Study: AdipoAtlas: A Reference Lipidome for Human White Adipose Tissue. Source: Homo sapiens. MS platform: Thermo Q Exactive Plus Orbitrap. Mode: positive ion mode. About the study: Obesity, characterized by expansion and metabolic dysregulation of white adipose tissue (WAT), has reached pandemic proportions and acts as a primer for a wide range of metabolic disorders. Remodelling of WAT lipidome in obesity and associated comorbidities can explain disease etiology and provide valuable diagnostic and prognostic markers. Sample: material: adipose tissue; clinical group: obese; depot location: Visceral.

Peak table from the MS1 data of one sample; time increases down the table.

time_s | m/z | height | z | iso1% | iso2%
1550 | 223.096 | 1.6e6 | - | - | -
1550 | 158.964 | 1.1e6 | - | - | -
1550 | 216.923 | 1.0e6 | - | - | -
1551 | 160.023 | 9.8e5 | - | - | -
1552 | 125.986 | 8.4e5 | - | - | -
1553 | 103.956 | 7.2e5 | - | - | -
1554 | 159.030 | 1.4e6 | - | - | -
1555 | 236.072 | 3.8e6 | - | - | -
1555 | 145.017 | 8.3e5 | - | - | -
1556 | 876.801 | 1.2e6 | - | - | -
1556 | 881.757 | 8.7e5 | - | - | -
1557 | 121.123 | 1.6e6 | - | - | -
1558 | 223.096 | 1.7e6 | - | - | -
1560 | 114.092 | 1.8e6 | - | - | -
1560 | 163.028 | 5.4e5 | - | - | -
1560 | 214.095 | 1.9e6 | - | - | -
1560 | 160.023 | 8.8e5 | - | - | -
1561 | 121.123 | 1.8e6 | - | - | -
1563 | 223.096 | 1.6e6 | - | - | -
1563 | 215.089 | 1.8e6 | - | - | -
1564 | 216.923 | 1.0e6 | - | - | -
1565 | 102.092 | 2.7e6 | - | - | -
1565 | 125.986 | 8.8e5 | - | - | -
1566 | 159.011 | 3.2e6 | - | - | -
1566 | 214.096 | 1.3e6 | - | - | -
1566 | 145.017 | 9.0e5 | - | - | -
1567 | 214.085 | 2.1e6 | - | - | -
1569 | 223.096 | 1.8e6 | - | - | -
1569 | 160.023 | 8.9e5 | - | - | -
1569 | 214.084 | 1.9e6 | - | - | -
1569 | 938.822 | 8.4e5 | 1 | 30 | -
1571 | 876.801 | 7.8e5 | 1 | 81 | -
1572 | 102.092 | 3.3e6 | - | - | -
1572 | 937.819 | 1.2e6 | - | - | -
1573 | 214.085 | 2.0e6 | - | - | -
1573 | 223.096 | 1.5e6 | - | - | -
1575 | 932.864 | 1.5e6 | 1 | 63 | 19
1576 | 158.964 | 1.1e6 | - | - | -
1577 | 177.055 | 3.3e6 | - | - | -
1577 | 159.030 | 1.5e6 | - | - | -
1577 | 125.986 | 8.0e5 | - | - | -
1579 | 906.848 | 2.1e6 | 1 | 68 | 24
1579 | 911.803 | 1.8e6 | 1 | 62 | -
1579 | 121.123 | 1.7e6 | - | - | -
1580 | 146.980 | 2.0e6 | - | - | -
1581 | 125.986 | 8.1e5 | - | - | -
1581 | 177.055 | 3.1e6 | - | - | -
1582 | 223.096 | 1.7e6 | - | - | -
1582 | 214.095 | 1.6e6 | 1 | 11 | -
1582 | 216.923 | 1.0e6 | - | - | -
1583 | 927.777 | 6.7e5 | - | - | -
1584 | 121.123 | 1.7e6 | - | - | -
1584 | 125.986 | 9.2e5 | - | - | -
1585 | 214.095 | 1.4e6 | - | - | -
1585 | 214.084 | 2.0e6 | - | - | -
1587 | 177.055 | 3.3e6 | - | - | -
1587 | 121.123 | 1.7e6 | - | - | -
1588 | 214.084 | 2.0e6 | - | - | -
1588 | 216.923 | 1.1e6 | - | - | -
1590 | 177.055 | 3.2e6 | - | - | -
1590 | 212.074 | 2.6e6 | - | - | -
1590 | 223.096 | 1.6e6 | - | - | -
1590 | 160.023 | 9.8e5 | - | - | -
1591 | 125.986 | 9.1e5 | - | - | -
1591 | 158.964 | 1.2e6 | - | - | -
1592 | 218.084 | 8.2e5 | 1 | 12 | -
1593 | 214.085 | 2.0e6 | - | - | -
1595 | 223.097 | 1.7e6 | 1 | 18 | -
1595 | 232.120 | 1.3e6 | - | - | -
1596 | 103.956 | 7.5e5 | - | - | -
1596 | 177.055 | 3.2e6 | - | - | -
1596 | 121.123 | 2.2e6 | - | - | -
1597 | 145.017 | 9.7e5 | 1 | 6 | -
1598 | 159.030 | 1.3e6 | - | - | -
1598 | 125.986 | 9.9e5 | - | - | -
1599 | 160.023 | 9.3e5 | - | - | -
1600 | 214.084 | 2.2e6 | - | - | -
1603 | 146.980 | 2.1e6 | - | - | -
1603 | 214.095 | 1.6e6 | - | - | -
1603 | 102.128 | 5.9e5 | - | - | -
1603 | 177.055 | 3.4e6 | - | - | -
1603 | 215.089 | 1.8e6 | - | - | -
1603 | 223.096 | 1.5e6 | - | - | -
1603 | 159.030 | 1.3e6 | - | - | -
1605 | 876.801 | 7.2e5 | - | - | -
1607 | 121.123 | 1.7e6 | - | - | -
1610 | 141.000 | 5.7e6 | - | - | -
1610 | 214.085 | 2.0e6 | - | - | -
1610 | 223.096 | 1.7e6 | - | - | -
1614 | 223.096 | 1.7e6 | - | - | -
1614 | 149.023 | 3.0e6 | - | - | -
1614 | 102.128 | 5.9e5 | - | - | -
1616 | 159.030 | 1.3e6 | - | - | -
1617 | 214.084 | 2.0e6 | - | - | -
1620 | 223.096 | 1.5e6 | - | - | -
1621 | 216.923 | 1.0e6 | - | - | -
1622 | 158.154 | 9.2e5 | - | - | -
1623 | 177.055 | 3.2e6 | - | - | -
1624 | 141.000 | 5.6e6 | - | - | -
1625 | 102.092 | 2.7e6 | - | - | -
1626 | 223.096 | 1.7e6 | - | - | -
1627 | 125.986 | 1.1e6 | - | - | -
1628 | 177.055 | 3.3e6 | - | - | -
1628 | 223.096 | 1.6e6 | - | - | -
1629 | 145.017 | 1.0e6 | - | - | -
1629 | 212.074 | 2.5e6 | - | - | -
1629 | 214.095 | 1.8e6 | - | - | -
1631 | 121.123 | 1.8e6 | - | - | -
1631 | 146.980 | 2.3e6 | - | - | -
1631 | 164.013 | 9.6e5 | - | - | -
1632 | 223.096 | 1.6e6 | - | - | -
1632 | 125.986 | 1.0e6 | - | - | -
1633 | 214.095 | 1.5e6 | 1 | 10 | -
1633 | 160.023 | 9.2e5 | - | - | -
1635 | 177.055 | 3.2e6 | - | - | -
1635 | 223.096 | 1.6e6 | - | - | -
1636 | 159.011 | 3.2e6 | - | - | -
1637 | 125.986 | 1.0e6 | - | - | -
1637 | 170.066 | 8.2e5 | - | - | -
1637 | 214.084 | 2.3e6 | - | - | -
1637 | 159.030 | 1.3e6 | - | - | -
1640 | 177.055 | 3.1e6 | - | - | -
1640 | 146.980 | 2.3e6 | - | - | -
1640 | 214.095 | 1.3e6 | - | - | -
1640 | 160.023 | 9.5e5 | - | - | -
1640 | 284.295 | 5.9e5 | - | - | -
1641 | 216.923 | 9.6e5 | - | - | -
1642 | 121.123 | 1.8e6 | - | - | -
1642 | 210.058 | 9.3e5 | 1 | 15 | -
1642 | 591.496 | 8.5e5 | 1 | 43 | -
1643 | 577.480 | 5.9e5 | 1 | 40 | -
1644 | 141.000 | 5.7e6 | - | - | -
1644 | 215.089 | 1.7e6 | - | - | -
1646 | 223.096 | 1.7e6 | - | - | -
1646 | 498.901 | 6.5e5 | 1 | 10 | -
1646 | 141.000 | 5.7e6 | - | - | -
1646 | 226.951 | 5.3e6 | - | - | -
1646 | 177.055 | 3.3e6 | - | - | -
1646 | 149.023 | 3.0e6 | - | - | -
1646 | 103.956 | 1.1e6 | - | - | -
1647 | 214.095 | 1.7e6 | - | - | -
1647 | 294.939 | 5.3e5 | - | - | -
1647 | 566.889 | 4.9e5 | 1 | 13 | -
1647 | 146.980 | 3.3e6 | - | - | -
1647 | 430.914 | 1.2e6 | 1 | 6 | -
1647 | 362.926 | 1.1e6 | - | - | -
1648 | 158.964 | 1.1e6 | - | - | -
1648 | 288.922 | 2.1e6 | - | - | -
1648 | 164.013 | 1.8e6 | - | - | -
1649 | 189.097 | 1.8e6 | 1 | 9 | 15
1649 | 252.045 | 1.6e6 | - | - | -
1649 | 424.897 | 7.7e5 | - | - | -
1649 | 272.944 | 5.5e5 | 1 | 21 | -
1649 | 105.954 | 1.1e6 | - | - | -
1649 | 164.921 | 6.7e5 | - | - | -
1650 | 125.986 | 3.2e6 | - | - | -
1650 | 170.066 | 1.7e6 | 1 | 13 | 13
1650 | 102.128 | 8.1e5 | - | - | -
1650 | 194.118 | 6.0e5 | - | - | -
1650 | 147.050 | 5.2e5 | - | - | -
1650 | 103.956 | 5.4e6 | - | - | -
1650 | 288.922 | 2.2e6 | 1 | 5 | -
1650 | 152.947 | 9.1e5 | - | - | -
1650 | 356.909 | 7.6e5 | - | - | -
1651 | 145.017 | 4.2e6 | - | - | -
1651 | 220.935 | 1.6e6 | 1 | 5 | -
1651 | 113.108 | 5.9e5 | - | - | -
1651 | 186.044 | 5.7e6 | - | - | -
1651 | 141.000 | 5.4e6 | - | - | -
1651 | 170.066 | 1.1e6 | - | - | -
1651 | 418.880 | 7.1e5 | - | - | -
1652 | 102.092 | 4.1e6 | - | - | -
1652 | 350.892 | 1.5e6 | 1 | 8 | -
1652 | 548.838 | 5.1e5 | - | - | -
1652 | 143.997 | 1.6e6 | - | - | -
1652 | 165.016 | 1.2e6 | - | - | -
1652 | 223.085 | 1.2e6 | - | - | -
1652 | 480.850 | 6.3e5 | - | - | -
1652 | 144.979 | 6.0e5 | - | - | -
1653 | 205.075 | 5.6e6 | - | - | -
1653 | 246.101 | 9.2e5 | - | - | -
1653 | 187.047 | 7.1e5 | - | - | -
1654 | 163.028 | 4.6e6 | - | - | -
1654 | 412.863 | 7.8e5 | - | - | -
1654 | 214.097 | 7.7e5 | - | - | -
1654 | 183.044 | 5.4e5 | - | - | -
1654 | 131.962 | 2.0e6 | - | - | -
1654 | 145.979 | 1.6e6 | - | - | -
1654 | 282.905 | 1.5e6 | - | - | -
1654 | 144.979 | 1.2e6 | - | - | -
1654 | 133.960 | 9.1e5 | - | - | -
1655 | 300.915 | 7.2e5 | - | - | -
1655 | 171.186 | 7.2e5 | 1 | 16 | -
1655 | 404.933 | 5.9e5 | - | - | -
1655 | 335.033 | 5.1e5 | - | - | -
1656 | 474.833 | 9.0e5 | - | - | -
1656 | 292.986 | 8.2e5 | - | - | -
1656 | 274.975 | 1.1e6 | - | - | -
1656 | 235.913 | 7.5e5 | - | - | -
1656 | 140.997 | 5.6e5 | - | - | -
